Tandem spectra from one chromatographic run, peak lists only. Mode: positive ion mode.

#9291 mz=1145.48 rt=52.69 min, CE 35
mass_to_charge = [999.33,981.51,837.40];
intensity = [571,42,999];

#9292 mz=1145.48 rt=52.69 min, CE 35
mass_to_charge = [1000.45,999.32,981.47,838.42,837.40];
intensity = [310,680,46,455,999];

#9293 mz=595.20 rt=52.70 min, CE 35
mass_to_charge = [577.19,559.09,548.83,541.13,473.11,457.96,449.06,433.04,431.14,415.06,413.12,401.24,397.01,335.28,329.21,287.16];
intensity = [161,252,54,74,74,50,309,999,183,299,74,55,116,63,110,433];

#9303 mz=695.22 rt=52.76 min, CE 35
mass_to_charge = [389.20];
intensity = [999];

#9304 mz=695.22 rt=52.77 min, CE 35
mass_to_charge = [390.20,389.19];
intensity = [197,999];

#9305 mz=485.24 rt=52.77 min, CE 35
mass_to_charge = [449.37,237.12];
intensity = [53,999];

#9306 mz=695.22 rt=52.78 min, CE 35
mass_to_charge = [391.17,390.20,389.22];
intensity = [341,999,704];

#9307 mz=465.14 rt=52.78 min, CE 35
mass_to_charge = [421.18,379.17];
intensity = [999,67];

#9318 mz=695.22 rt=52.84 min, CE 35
mass_to_charge = [390.20,389.19];
intensity = [192,999];

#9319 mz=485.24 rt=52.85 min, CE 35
mass_to_charge = [449.25,237.16];
intensity = [71,999];

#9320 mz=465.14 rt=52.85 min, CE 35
mass_to_charge = [421.19,379.21];
intensity = [999,70];

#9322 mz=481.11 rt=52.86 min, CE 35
mass_to_charge = [437.20];
intensity = [999];

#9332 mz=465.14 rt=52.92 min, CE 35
mass_to_charge = [421.19,379.16];
intensity = [999,64];

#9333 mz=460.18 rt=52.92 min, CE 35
mass_to_charge = [442.80,425.02,407.14,321.06,303.16,288.74,285.11,271.06,265.97,261.02,237.11,219.01,207.06,195.10,163.09];
intensity = [394,298,133,67,342,59,142,43,89,48,64,65,119,999,131];

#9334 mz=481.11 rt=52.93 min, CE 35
mass_to_charge = [463.35,437.18,395.28,394.20];
intensity = [44,999,50,71];

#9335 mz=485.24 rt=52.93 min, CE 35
mass_to_charge = [449.21,237.11];
intensity = [75,999];

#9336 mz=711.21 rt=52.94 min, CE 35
mass_to_charge = [405.18];
intensity = [999];

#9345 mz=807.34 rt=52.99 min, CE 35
mass_to_charge = [775.28,684.21,645.42,644.82,613.29];
intensity = [999,57,141,75,282];

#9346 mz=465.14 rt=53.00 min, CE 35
mass_to_charge = [421.21,379.20,270.97];
intensity = [999,62,41];

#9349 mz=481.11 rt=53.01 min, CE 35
mass_to_charge = [463.39,437.08,395.18,394.20,393.25];
intensity = [56,999,70,173,56];

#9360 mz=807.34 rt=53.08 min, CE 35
mass_to_charge = [775.26,684.25,645.32,613.24];
intensity = [999,53,136,264];

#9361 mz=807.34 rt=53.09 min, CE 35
mass_to_charge = [776.37,775.34,684.30,646.32,645.25,614.28,613.29];
intensity = [585,999,53,66,170,125,288];

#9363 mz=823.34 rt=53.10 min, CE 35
mass_to_charge = [805.29,791.20,777.90,693.31,674.67,670.45,661.27,643.20,629.37,526.15,455.02];
intensity = [223,242,41,52,63,68,999,90,401,95,48];

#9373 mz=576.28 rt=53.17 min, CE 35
mass_to_charge = [558.29,516.22,514.24,498.35,470.32,454.28,411.25];
intensity = [999,190,71,345,75,73,62];

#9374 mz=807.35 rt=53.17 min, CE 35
mass_to_charge = [775.26,684.39,645.19,613.28];
intensity = [999,65,161,263];

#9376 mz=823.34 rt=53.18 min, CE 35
mass_to_charge = [806.65,805.82,805.14,793.78,791.27,782.32,781.56,773.14,769.74,700.27,691.44,674.65,661.72,661.05,659.23,643.48,640.69,638.24,633.30,629.14,611.36,589.12,537.91,496.48,494.22,490.79,464.96,455.28,360.54,356.94];
intensity = [81,60,457,55,284,52,263,60,68,58,80,43,264,999,46,85,56,60,47,603,65,41,45,59,63,128,53,80,94,42];

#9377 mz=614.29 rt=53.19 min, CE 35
mass_to_charge = [614.03,604.76,598.16,597.29,596.46,595.77,594.38,587.02,583.62,580.81,580.14,577.59,568.43,554.01,547.34,540.97,528.12,527.13,502.41,488.52,484.17,482.59,467.57,461.29,452.05,451.27,449.10,443.14,399.02,387.99,375.16,366.44,357.05,355.46,307.44,249.92];
intensity = [151,286,89,122,999,488,226,241,176,344,125,212,248,101,90,197,176,305,194,141,210,122,248,205,93,186,224,174,268,90,100,213,165,107,290,153];

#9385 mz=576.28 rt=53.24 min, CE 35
mass_to_charge = [558.21,516.24,514.35,498.25,470.30,454.25,436.37,411.16,393.35];
intensity = [999,147,49,348,82,52,45,86,41];

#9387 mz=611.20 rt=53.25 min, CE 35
mass_to_charge = [602.82,594.26,593.42,592.74,575.38,573.34,567.36,566.19,557.44,553.32,549.17,537.38,530.53,490.96,479.30,467.32,465.04,449.14,447.24,446.64,405.45,399.22,375.49,325.47,303.14,293.44,220.15,207.30];
intensity = [51,59,999,769,469,54,430,105,45,205,121,99,103,47,57,63,364,259,287,43,42,42,96,46,366,57,44,43];

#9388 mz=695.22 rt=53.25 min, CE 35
mass_to_charge = [389.25,359.21];
intensity = [999,50];

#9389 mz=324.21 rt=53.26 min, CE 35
mass_to_charge = [268.15];
intensity = [999];

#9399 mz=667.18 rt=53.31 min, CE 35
mass_to_charge = [361.15];
intensity = [999];

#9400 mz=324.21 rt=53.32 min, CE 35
mass_to_charge = [268.15];
intensity = [999];

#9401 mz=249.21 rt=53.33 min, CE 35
mass_to_charge = [230.98,221.01,207.00,203.06,192.97,189.05,174.98,173.02,117.02,114.84,100.81];
intensity = [284,78,62,69,61,72,193,999,114,297,49];

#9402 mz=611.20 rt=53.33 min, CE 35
mass_to_charge = [593.45,592.78,591.17,579.61,575.10,567.50,565.71,564.72,559.42,554.52,550.59,549.24,540.17,521.02,506.32,499.33,489.15,465.13,461.43,455.19,449.03,447.16,431.60,429.32,425.18,419.27,413.16,399.37,388.87,369.39,363.23,351.49,305.10,303.14,281.18,263.16];
intensity = [999,195,54,94,192,704,46,108,46,61,70,129,58,59,43,88,61,524,83,47,419,207,72,48,54,64,120,54,52,46,57,44,62,667,126,51];

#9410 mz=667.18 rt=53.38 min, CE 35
mass_to_charge = [361.11];
intensity = [999];

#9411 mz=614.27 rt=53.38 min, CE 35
mass_to_charge = [597.24,596.22,583.29,579.31,572.28,570.33,567.89,566.91,560.32,551.33,549.85,547.22,542.97,526.68,524.15,521.96,518.39,514.50,513.75,511.12,506.18,491.33,489.13,485.19,461.00,451.76,449.57,434.28,414.45,409.35,398.25,341.22,277.00,248.24,222.80,177.88];
intensity = [66,999,354,68,115,155,226,73,135,97,331,118,109,153,169,172,89,318,254,214,153,128,105,208,289,97,130,354,112,285,214,86,82,58,84,153];

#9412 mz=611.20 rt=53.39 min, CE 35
mass_to_charge = [593.33,592.61,575.20,567.45,564.74,557.24,549.40,543.63,525.48,489.28,465.12,461.18,449.05,447.28,431.18,303.27];
intensity = [999,179,125,275,63,127,203,43,50,46,239,51,232,163,93,285];

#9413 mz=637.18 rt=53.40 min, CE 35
mass_to_charge = [593.18,389.15];
intensity = [64,999];

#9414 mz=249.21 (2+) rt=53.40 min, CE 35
mass_to_charge = [231.11,221.18,203.07,193.04,174.97,173.01,116.87,114.92,100.96];
intensity = [325,56,56,94,236,999,133,372,49];

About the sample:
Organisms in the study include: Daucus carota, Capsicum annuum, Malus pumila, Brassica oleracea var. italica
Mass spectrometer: LTQ-FT (Thermo Fisher Scientific)
This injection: isolate: KDRI2022_SE62_KP010; organism: Citrus unshiu; tissue: peeled fruit
Title: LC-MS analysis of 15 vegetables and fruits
